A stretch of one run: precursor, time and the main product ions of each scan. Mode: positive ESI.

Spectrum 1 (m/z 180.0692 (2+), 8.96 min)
mz,intensity
56.9656,2
70.0659,20
72.4230,2
86.2473,2
88.0400,100
96.2249,1
116.0710,14
121.7871,1
149.0269,6
180.0678,23

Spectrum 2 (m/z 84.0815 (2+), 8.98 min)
mz,intensity
55.0552,2
56.0504,15
67.0549,1
84.0815,100

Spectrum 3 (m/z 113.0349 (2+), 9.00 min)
mz,intensity
67.0299,1
68.0139,2
95.0246,37
113.0350,100

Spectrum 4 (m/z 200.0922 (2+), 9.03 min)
mz,intensity
70.0661,4
80.0504,6
108.0448,21
112.0760,8
122.0605,5
126.0552,8
136.0867,6
182.0816,20
182.0951,9
200.0901,100

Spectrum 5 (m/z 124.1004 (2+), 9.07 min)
mz,intensity
59.0685,18
61.0653,1
77.0920,100
124.1004,3

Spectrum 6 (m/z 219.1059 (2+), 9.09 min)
mz,intensity
82.0659,3
83.0690,4
84.0816,3
85.0849,2
127.0951,5
128.0708,4
129.0742,8
172.0969,3
173.1005,26
219.1059,100

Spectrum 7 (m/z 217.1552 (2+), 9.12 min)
mz,intensity
70.0660,6
71.0498,7
84.0815,93
129.1025,69
130.0864,23
147.1128,29
154.1233,12
181.1329,7
199.1441,11
217.1548,100

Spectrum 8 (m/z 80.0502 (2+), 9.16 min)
mz,intensity
53.0395,2
80.0502,100

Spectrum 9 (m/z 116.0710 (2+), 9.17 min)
mz,intensity
70.0660,100
98.0607,2
116.0710,29

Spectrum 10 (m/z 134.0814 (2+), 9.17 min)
mz,intensity
58.0661,9
70.0661,4
72.0816,16
72.1602,3
74.0608,23
88.0764,100
98.0606,27
116.0710,69
134.0813,65
152.7468,3

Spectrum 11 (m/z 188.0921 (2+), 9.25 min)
mz,intensity
55.0550,6
81.0340,6
82.0658,27
96.0813,5
122.0606,18
128.0708,53
142.0866,27
152.0706,33
170.0813,19
188.0916,100

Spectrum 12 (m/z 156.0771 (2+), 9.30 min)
mz,intensity
68.0503,7
110.0717,100
128.0815,1
156.0769,64

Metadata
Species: Homo sapiens
Instrument: Thermo Q Exactive HF hybrid Orbitrap
Preparation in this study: Stool polar metabolite extraction at 10 mg/mL; HILIC (SeQuant ZIC-pHILIC) LC-MS/MS on Thermo Q Exactive HF with data-dependent acquisition.
Clinical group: not peanut allergic (tolerant)
Material: feces
Sample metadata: allergic infant: Tolerant 8 yrs; chromatography: HILIC; SeQuant ZIC-pHILIC (150 x 2.1 mm,5um)
Dataset: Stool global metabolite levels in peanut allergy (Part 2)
